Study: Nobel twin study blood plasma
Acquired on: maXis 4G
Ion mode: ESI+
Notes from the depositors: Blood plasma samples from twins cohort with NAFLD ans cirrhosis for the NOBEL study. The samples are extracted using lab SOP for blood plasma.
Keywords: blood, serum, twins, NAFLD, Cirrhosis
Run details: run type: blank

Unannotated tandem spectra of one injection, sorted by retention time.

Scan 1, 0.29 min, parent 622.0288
# tall, 33-100%
622.0293
# medium, 8-33%
539.9990
# short, 0-8%
203.0555; 243.9355; 269.9379; 329.9557; 352.9420; 413.9753; 415.9775; 558.0194

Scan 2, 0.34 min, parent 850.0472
# tall, 33-100%
808.0025
# medium, 8-33%
809.0002; 850.0407
# short, 0-8%
246.9129; 297.9324; 299.9210; 334.8787; 391.9281; 655.9954; 675.9869

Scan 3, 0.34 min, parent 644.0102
# tall, 33-100%
644.0074
# medium, 8-33%
139.0758; 149.0208; 175.0453; 215.9680; 231.0243; 321.7951; 332.9749; 357.9453; 513.8052

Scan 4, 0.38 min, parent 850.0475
# tall, 33-100%
808.0020
# medium, 8-33%
227.9262; 228.9066; 543.9619; 563.9543; 675.9812; 809.0283
# short, 0-8%
205.0796; 599.9485; 807.9119

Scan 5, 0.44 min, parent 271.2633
# tall, 33-100%
271.2648
# medium, 8-33%
121.1025; 132.9579; 150.9585; 169.0865; 229.9698; 235.0538; 243.0069; 244.0498; 253.8609

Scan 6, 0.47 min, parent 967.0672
# tall, 33-100%
922.0145
# medium, 8-33%
250.9148; 339.1783; 341.2400; 362.9060; 657.2712; 664.8617; 789.9911; 864.9816; 923.0012

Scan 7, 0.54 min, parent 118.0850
# tall, 33-100%
118.0865
# medium, 8-33%
99.0324

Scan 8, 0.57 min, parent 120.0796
# tall, 33-100%
120.0791
# medium, 8-33%
91.0527; 103.1130; 105.0384

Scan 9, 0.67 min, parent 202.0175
# tall, 33-100%
118.9400; 141.9583; 159.9687
# medium, 8-33%
113.9609; 131.9760; 136.9567; 160.9852; 172.9516; 178.9932; 198.9924

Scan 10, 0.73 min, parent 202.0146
# tall, 33-100%
141.9582; 159.9665
# medium, 8-33%
118.9422; 128.9367; 132.9579; 135.9593; 136.9524; 152.9705; 169.1191; 185.0971

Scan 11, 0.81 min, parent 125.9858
# tall, 33-100%
84.9587
# medium, 8-33%
107.9515
# short, 0-8%
110.0342

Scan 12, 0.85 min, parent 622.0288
# tall, 33-100%
622.0285
# medium, 8-33%
227.9296; 393.9721; 540.0076
# short, 0-8%
125.9930; 287.9443; 289.9424; 331.9500; 373.9532; 475.9925
